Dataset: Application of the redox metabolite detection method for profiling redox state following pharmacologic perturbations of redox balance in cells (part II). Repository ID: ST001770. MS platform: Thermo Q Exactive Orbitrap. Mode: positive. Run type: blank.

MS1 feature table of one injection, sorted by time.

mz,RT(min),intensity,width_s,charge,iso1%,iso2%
358.893,16.98,2.3e4,9,-,-,-
221.074,17.02,3.8e4,11,-,-,-
109.101,17.02,3.8e4,18,-,-,-
177.113,17.02,3.8e4,55,-,-,-
262.932,17.02,3.2e4,26,-,-,-
201.160,17.02,2.8e4,15,-,-,-
131.086,17.02,2.3e4,15,-,-,-
297.948,17.06,3.8e4,70,-,-,-
378.881,17.06,3.5e4,18,-,-,-
237.169,17.06,3.3e4,66,-,-,-
123.080,17.06,3.2e4,28,-,-,-
187.097,17.06,2.7e4,24,-,-,-
267.172,17.06,2.6e4,13,-,-,-
126.091,17.06,2.6e4,9,-,-,-
294.930,17.09,4.4e4,79,-,-,-
686.200,17.09,4.1e4,175,-,-,-
216.953,17.09,4.0e4,20,-,-,-
223.064,17.09,3.8e4,85,-,-,-
832.238,17.09,3.3e4,9,-,-,-
298.927,17.09,3.2e4,11,-,-,-
252.003,17.09,3.0e4,11,-,-,-
320.896,17.09,2.5e4,13,-,-,-
186.185,17.13,4.2e4,24,-,-,-
213.185,17.13,3.9e4,101,-,-,-
179.064,17.13,3.8e4,53,-,-,-
398.874,17.13,3.7e4,13,-,-,-
357.282,17.13,3.5e4,28,-,-,-
134.954,17.13,3.0e4,9,-,-,-
290.268,17.17,4.1e4,9,-,-,-
338.920,17.17,4.0e4,53,-,-,-
313.934,17.17,4.0e4,13,-,-,-
102.128,17.17,3.8e4,61,-,-,-
217.107,17.17,3.5e4,42,-,-,-
237.981,17.17,3.4e4,9,-,-,-
340.915,17.17,2.8e4,15,-,-,-
155.070,17.17,2.7e4,15,-,-,-
156.102,17.17,2.6e4,13,-,-,-
278.921,17.17,2.4e4,13,-,-,-
348.935,17.17,2.2e4,9,-,-,-
135.080,17.20,2.7e4,9,-,-,-
167.143,17.20,2.4e4,15,-,-,-
280.175,17.20,2.2e4,13,-,-,-
353.926,17.24,4.0e4,74,-,-,-
378.880,17.24,3.9e4,20,-,-,-
612.182,17.24,3.6e4,13,-,-,-
416.373,17.24,3.3e4,11,-,-,-
300.201,17.24,3.1e4,24,-,-,-
255.232,17.24,3.0e4,24,-,-,-
255.947,17.24,2.9e4,15,-,-,-
374.903,17.24,2.8e4,11,-,-,-
74.060,17.24,2.8e4,15,-,-,-
198.956,17.24,2.8e4,13,-,-,-
442.863,17.24,2.8e4,11,-,-,-
431.384,17.24,2.1e4,13,-,-,-
171.100,17.28,4.2e4,81,-,-,-
170.118,17.28,3.9e4,53,-,-,-
217.950,17.28,3.4e4,37,-,-,-
236.113,17.28,3.4e4,26,-,-,-
165.091,17.28,3.1e4,22,-,-,-
218.139,17.28,2.7e4,42,-,-,-
215.094,17.28,2.4e4,13,-,-,-
193.134,17.31,4.1e4,90,-,-,-
180.102,17.31,3.5e4,13,-,-,-
355.945,17.31,3.4e4,37,-,-,-
86.060,17.31,3.4e4,20,-,-,-
346.031,17.31,3.3e4,20,-,-,-
344.034,17.31,3.0e4,15,-,-,-
496.838,17.31,2.8e4,13,-,-,-
162.100,17.31,2.8e4,9,-,-,-
201.160,17.31,2.7e4,11,-,-,-
174.113,17.31,2.6e4,28,-,-,-
277.179,17.31,2.4e4,9,-,-,-
211.108,17.31,2.1e4,9,-,-,-
259.963,17.31,1.9e4,9,-,-,-
102.091,17.35,4.2e4,90,-,-,-
115.075,17.35,2.9e4,31,-,-,-
212.164,17.35,2.8e4,11,-,-,-
137.060,17.35,2.2e4,9,-,-,-
226.159,17.39,3.9e4,33,-,-,-
240.924,17.39,3.7e4,28,-,-,-
398.873,17.39,3.7e4,9,-,-,-
223.096,17.39,3.3e4,9,-,-,-
294.227,17.39,3.2e4,28,-,-,-
278.269,17.39,3.1e4,22,-,-,-
232.169,17.39,2.9e4,31,-,-,-
371.315,17.39,2.8e4,24,-,-,-
399.250,17.39,2.7e4,22,-,-,-
188.092,17.39,2.5e4,9,-,-,-
281.970,17.39,2.5e4,15,-,-,-
300.903,17.42,3.5e4,11,-,-,-
187.133,17.42,2.9e4,13,-,-,-
155.070,17.42,2.8e4,11,-,-,-
283.959,17.42,2.5e4,11,-,-,-
160.097,17.42,2.3e4,9,-,-,-
202.922,17.42,2.0e4,9,-,-,-
131.162,17.49,3.6e4,9,-,-,-
88.112,17.49,3.6e4,13,-,-,-
195.138,17.49,3.5e4,48,-,-,-
227.175,17.49,3.0e4,31,-,-,-
194.154,17.49,2.8e4,9,-,-,-
106.086,17.49,2.7e4,9,-,-,-
234.134,17.49,2.5e4,20,-,-,-
200.128,17.49,2.5e4,13,-,-,-
91.054,17.53,3.7e4,57,-,-,-
206.089,17.53,3.4e4,13,-,-,-
187.097,17.53,2.5e4,9,-,-,-
165.091,17.53,2.5e4,13,-,-,-
178.131,17.57,3.8e4,39,-,-,-
357.282,17.57,3.3e4,33,-,-,-
251.070,17.57,3.2e4,24,-,-,-
123.080,17.57,3.1e4,33,-,-,-
201.030,17.57,3.0e4,20,-,-,-
121.101,17.57,3.0e4,33,-,-,-
158.118,17.57,2.8e4,9,-,-,-
274.918,17.57,2.7e4,26,-,-,-
107.086,17.57,2.6e4,11,-,-,-
222.946,17.57,2.4e4,15,-,-,-
297.948,17.60,3.9e4,24,-,-,-
156.138,17.60,3.9e4,120,-,-,-
211.097,17.60,3.1e4,72,-,-,-
157.086,17.60,2.9e4,31,-,-,-
116.107,17.60,2.7e4,15,-,-,-
128.071,17.60,2.6e4,9,-,-,-
371.101,17.60,2.4e4,9,-,-,-
198.956,17.60,2.1e4,9,-,-,-
112.076,17.60,2.0e4,13,-,-,-
176.989,17.64,4.1e4,188,-,-,-
174.013,17.64,3.6e4,44,-,-,-
186.185,17.64,3.4e4,9,-,-,-
162.099,17.64,3.1e4,11,-,-,-
240.924,17.64,2.9e4,24,-,-,-
341.270,17.64,2.5e4,18,-,-,-
418.860,17.68,3.6e4,35,-,-,-
218.139,17.68,3.1e4,31,-,-,-
358.893,17.68,3.1e4,26,-,-,-
180.102,17.68,3.0e4,9,-,-,-
158.081,17.68,2.8e4,11,-,-,-
399.250,17.68,2.6e4,18,-,-,-
103.956,17.68,2.6e4,18,-,-,-
125.060,17.68,2.4e4,15,-,-,-
226.159,17.71,3.8e4,35,-,-,-
86.060,17.71,3.5e4,92,-,-,-
378.880,17.71,3.4e4,11,-,-,-
612.181,17.71,3.3e4,20,-,-,-
262.144,17.71,3.1e4,9,-,-,-
395.894,17.71,2.9e4,13,-,-,-
442.863,17.71,2.9e4,37,-,-,-
371.315,17.71,2.9e4,22,-,-,-
316.188,17.71,2.9e4,18,-,-,-
156.102,17.71,2.4e4,11,-,-,-
173.017,17.71,2.2e4,11,-,-,-
100.076,17.75,3.8e4,105,-,-,-
290.269,17.75,3.8e4,22,-,-,-
198.128,17.75,3.4e4,15,-,-,-
300.201,17.75,3.2e4,20,-,-,-
262.932,17.75,3.1e4,18,-,-,-
74.060,17.75,3.0e4,15,-,-,-
137.096,17.75,2.9e4,9,-,-,-
194.154,17.75,2.9e4,11,-,-,-
140.107,17.75,2.8e4,22,-,-,-
275.940,17.75,2.7e4,9,-,-,-
304.175,17.75,2.5e4,11,-,-,-
226.097,17.79,3.7e4,50,-,-,-
185.154,17.79,3.6e4,46,-,-,-
374.903,17.79,3.5e4,42,-,-,-
118.068,17.79,3.5e4,15,-,-,-
358.233,17.79,3.4e4,24,-,-,-
138.091,17.79,3.4e4,13,-,-,-
130.086,17.79,3.4e4,13,-,-,-
298.927,17.79,3.3e4,20,-,-,-
141.051,17.79,2.9e4,11,-,-,-
182.190,17.79,2.8e4,24,-,-,-
111.117,17.79,2.8e4,24,-,-,-
396.929,17.79,2.7e4,18,-,-,-
342.169,17.79,2.3e4,13,-,-,-
190.050,17.79,2.2e4,11,-,-,-
106.086,17.82,3.7e4,26,-,-,-
353.926,17.82,3.7e4,50,-,-,-
247.983,17.82,3.6e4,68,-,-,-
274.918,17.82,3.1e4,13,-,-,-
354.910,17.82,3.1e4,15,-,-,-
186.185,17.82,3.1e4,20,-,-,-
344.034,17.82,3.0e4,33,-,-,-
123.080,17.82,2.7e4,22,-,-,-
175.112,17.82,2.2e4,11,-,-,-
326.146,17.86,3.6e4,129,-,-,-
464.373,17.86,3.5e4,24,-,-,-
178.131,17.86,3.4e4,18,-,-,-
294.227,17.86,3.3e4,15,-,-,-
158.081,17.86,3.3e4,9,-,-,-
88.112,17.86,3.2e4,24,-,-,-
278.268,17.86,3.1e4,15,-,-,-
100.039,17.86,3.1e4,35,-,-,-
202.144,17.86,3.0e4,9,-,-,-
250.994,17.86,2.7e4,11,-,-,-
187.133,17.86,2.7e4,26,-,-,-
173.117,17.86,2.6e4,18,-,-,-
159.065,17.86,2.5e4,9,-,-,-
383.217,17.90,4.3e4,39,-,-,-
178.123,17.90,4.0e4,92,-,-,-
258.922,17.90,3.8e4,18,-,-,-
405.299,17.90,3.5e4,22,-,-,-
365.206,17.90,3.4e4,15,-,-,-
254.994,17.90,3.4e4,28,-,-,-
116.107,17.90,2.7e4,9,-,-,-
339.928,17.90,2.6e4,11,-,-,-
280.175,17.90,2.5e4,13,-,-,-
245.020,17.90,2.4e4,9,-,-,-
238.948,17.93,4.3e4,136,-,-,-
340.915,17.93,3.2e4,13,-,-,-
237.981,17.93,3.0e4,9,-,-,-
200.201,17.93,3.0e4,24,-,-,-
122.006,17.93,2.7e4,13,-,-,-
129.091,17.93,2.6e4,24,-,-,-
137.060,17.93,2.1e4,9,-,-,-
212.106,17.97,4.2e4,11,-,-,-
195.138,17.97,3.8e4,31,-,-,-
344.227,17.97,3.4e4,31,-,-,-
217.107,17.97,3.4e4,13,-,-,-
416.872,17.97,3.2e4,9,-,-,-
74.060,17.97,2.7e4,15,-,-,-
251.070,17.97,2.6e4,15,-,-,-
354.910,17.97,2.5e4,11,-,-,-
160.097,17.97,2.4e4,18,-,-,-
201.160,18.01,3.1e4,18,-,-,-
256.933,18.01,2.7e4,13,-,-,-
178.035,18.01,2.6e4,18,-,-,-
144.024,18.01,2.2e4,11,-,-,-
175.981,18.04,4.4e4,138,-,-,-
216.953,18.04,4.0e4,20,-,-,-
304.175,18.04,3.4e4,18,-,-,-
212.164,18.04,2.9e4,35,-,-,-
294.930,18.04,2.7e4,15,-,-,-
188.092,18.04,2.1e4,18,-,-,-
115.075,18.08,3.7e4,42,-,-,-
176.989,18.08,3.7e4,15,-,-,-
102.128,18.08,3.4e4,18,-,-,-
128.071,18.08,2.8e4,9,-,-,-
241.216,18.08,2.7e4,11,-,-,-
215.164,18.08,2.1e4,13,-,-,-
198.112,18.12,3.7e4,46,-,-,-
198.128,18.12,2.8e4,15,-,-,-
157.979,18.12,2.5e4,13,-,-,-
270.279,18.15,3.5e4,15,-,-,-
273.185,18.15,3.2e4,9,-,-,-
183.138,18.15,3.1e4,57,-,-,-
405.299,18.15,3.0e4,9,-,-,-
194.154,18.15,2.6e4,24,-,-,-
156.102,18.15,2.5e4,15,-,-,-
298.927,18.15,2.3e4,13,-,-,-
206.089,18.15,2.3e4,18,-,-,-
183.149,18.15,2.3e4,13,-,-,-
291.640,18.19,4.5e4,24,-,-,-
418.860,18.19,3.1e4,9,-,-,-
180.102,18.19,2.7e4,18,-,-,-
261.121,18.19,2.5e4,11,-,-,-
106.086,18.22,4.0e4,9,-,-,-
276.945,18.22,3.3e4,13,-,-,-
144.138,18.22,3.1e4,39,-,-,-
220.182,18.22,3.1e4,9,-,-,-
180.945,18.22,3.0e4,31,-,-,-
124.041,18.22,2.8e4,9,-,-,-
199.133,18.22,2.8e4,11,-,-,-
255.232,18.22,2.8e4,28,-,-,-
121.101,18.22,2.6e4,9,-,-,-
222.946,18.22,2.6e4,11,-,-,-
366.895,18.22,2.3e4,9,-,-,-
532.384,18.22,2.1e4,11,-,-,-
400.882,18.22,1.9e4,9,-,-,-
236.113,18.26,4.3e4,37,-,-,-
226.159,18.26,3.4e4,61,-,-,-
74.060,18.26,3.3e4,35,-,-,-
178.035,18.26,3.0e4,15,-,-,-
550.217,18.26,2.6e4,13,-,-,-
165.091,18.26,2.0e4,9,-,-,-
338.919,18.30,4.4e4,70,-,-,-
259.956,18.30,3.9e4,22,-,-,-
237.169,18.30,3.7e4,83,-,-,-
218.984,18.30,3.2e4,22,-,-,-
240.924,18.30,3.2e4,18,-,-,-
251.070,18.30,3.0e4,64,-,-,-
201.160,18.33,2.7e4,9,-,-,-
173.117,18.33,2.7e4,31,-,-,-
231.159,18.37,3.2e4,9,-,-,-
304.175,18.37,3.0e4,22,-,-,-
371.315,18.37,2.9e4,18,-,-,-
158.081,18.37,2.8e4,22,-,-,-
215.164,18.37,2.8e4,20,-,-,-
125.060,18.37,2.2e4,9,-,-,-
182.940,18.41,3.8e4,26,-,-,-
223.169,18.41,3.6e4,13,-,-,-
290.268,18.41,3.4e4,26,-,-,-
300.201,18.41,3.0e4,18,-,-,-
256.175,18.41,2.7e4,9,-,-,-
262.938,18.41,2.6e4,33,-,-,-
341.270,18.41,2.3e4,13,-,-,-
225.148,18.41,2.2e4,15,-,-,-
258.894,18.44,4.1e4,20,-,-,-
357.282,18.44,3.7e4,64,-,-,-
217.107,18.44,3.4e4,24,-,-,-
346.031,18.44,3.1e4,37,-,-,-
111.117,18.44,2.8e4,20,-,-,-
240.930,18.44,2.8e4,15,-,-,-
220.897,18.44,2.7e4,9,-,-,-
236.113,18.44,2.6e4,20,-,-,-
254.994,18.48,3.9e4,61,-,-,-
162.099,18.48,3.0e4,18,-,-,-
180.102,18.48,3.0e4,9,-,-,-
200.201,18.48,2.6e4,11,-,-,-
195.138,18.48,2.5e4,9,-,-,-
344.227,18.48,2.4e4,9,-,-,-
405.299,18.48,2.3e4,9,-,-,-
140.107,18.48,2.2e4,18,-,-,-
124.041,18.48,2.2e4,11,-,-,-
278.268,18.52,2.8e4,13,-,-,-
227.164,18.52,2.8e4,18,-,-,-
210.196,18.55,4.2e4,59,-,-,-
398.874,18.55,4.2e4,18,-,-,-
174.013,18.55,4.0e4,26,-,-,-
88.112,18.55,3.6e4,35,-,-,-
223.096,18.55,3.2e4,35,-,-,-
121.101,18.55,3.1e4,20,-,-,-
360.889,18.55,3.1e4,9,-,-,-
218.139,18.55,2.8e4,9,-,-,-
235.080,18.55,2.5e4,9,-,-,-
227.175,18.59,4.1e4,9,-,-,-
168.123,18.59,3.8e4,68,-,-,-
176.989,18.59,3.1e4,11,-,-,-
96.957,18.59,3.1e4,22,-,-,-
300.201,18.59,3.0e4,48,-,-,-
102.128,18.59,2.9e4,15,-,-,-
156.102,18.59,2.9e4,22,-,-,-
198.112,18.59,2.6e4,9,-,-,-
139.017,18.63,4.1e4,9,-,-,-
186.149,18.63,3.4e4,13,-,-,-
128.071,18.63,2.8e4,13,-,-,-
221.074,18.63,2.7e4,15,-,-,-
231.159,18.63,2.3e4,11,-,-,-
416.871,18.66,2.7e4,9,-,-,-
399.250,18.66,2.3e4,18,-,-,-
217.950,18.66,2.2e4,11,-,-,-
199.996,18.70,4.2e4,116,-,-,-
142.086,18.70,3.7e4,103,-,-,-
177.113,18.70,3.5e4,72,-,-,-
118.068,18.70,3.5e4,31,-,-,-
285.200,18.70,3.3e4,31,-,-,-
383.217,18.70,3.2e4,18,-,-,-
195.138,18.70,3.2e4,20,-,-,-
223.980,18.70,3.2e4,20,-,-,-
188.129,18.70,3.0e4,13,-,-,-
180.102,18.70,2.9e4,18,-,-,-
342.169,18.70,2.7e4,20,-,-,-
160.097,18.70,2.7e4,13,-,-,-
106.086,18.70,2.6e4,15,-,-,-
232.169,18.70,2.6e4,31,-,-,-
282.925,18.70,2.4e4,22,-,-,-
137.096,18.70,2.4e4,13,-,-,-
403.305,18.70,2.3e4,11,-,-,-
116.107,18.70,2.3e4,9,-,-,-
157.979,18.70,2.1e4,9,-,-,-
178.131,18.74,4.0e4,46,-,-,-
184.181,18.74,3.7e4,28,-,-,-
230.175,18.74,3.4e4,39,-,-,-
109.101,18.74,3.3e4,48,-,-,-
274.994,18.74,2.8e4,20,-,-,-
365.206,18.74,2.4e4,11,-,-,-
201.160,18.74,2.4e4,11,-,-,-
220.182,18.74,2.1e4,11,-,-,-
290.268,18.77,3.7e4,20,-,-,-
291.640,18.77,3.6e4,20,-,-,-
442.863,18.77,3.3e4,22,-,-,-
126.103,18.77,3.2e4,39,-,-,-
203.007,18.77,2.9e4,13,-,-,-
111.117,18.77,2.5e4,13,-,-,-
158.081,18.77,2.5e4,13,-,-,-
252.003,18.77,2.4e4,13,-,-,-
175.981,18.77,2.3e4,9,-,-,-
200.128,18.77,2.2e4,18,-,-,-
224.164,18.81,3.8e4,37,-,-,-
187.133,18.81,2.8e4,15,-,-,-
398.874,18.85,4.1e4,20,-,-,-
115.075,18.85,2.7e4,22,-,-,-
128.071,18.85,2.4e4,11,-,-,-
186.149,18.88,3.6e4,53,-,-,-
215.164,18.88,2.9e4,26,-,-,-
223.169,18.88,2.6e4,18,-,-,-
360.889,18.92,3.8e4,20,-,-,-
217.106,18.92,3.7e4,20,-,-,-
180.159,18.92,3.1e4,31,-,-,-
223.096,18.92,2.9e4,20,-,-,-
180.110,18.92,2.9e4,11,-,-,-
137.096,18.92,2.8e4,18,-,-,-
211.108,18.92,2.7e4,13,-,-,-
222.946,18.92,2.4e4,11,-,-,-
170.117,18.95,3.4e4,66,-,-,-
180.945,18.95,3.3e4,22,-,-,-
167.143,18.95,1.9e4,9,-,-,-
91.054,18.99,3.2e4,9,-,-,-
186.185,18.99,3.0e4,22,-,-,-
220.182,18.99,3.0e4,11,-,-,-
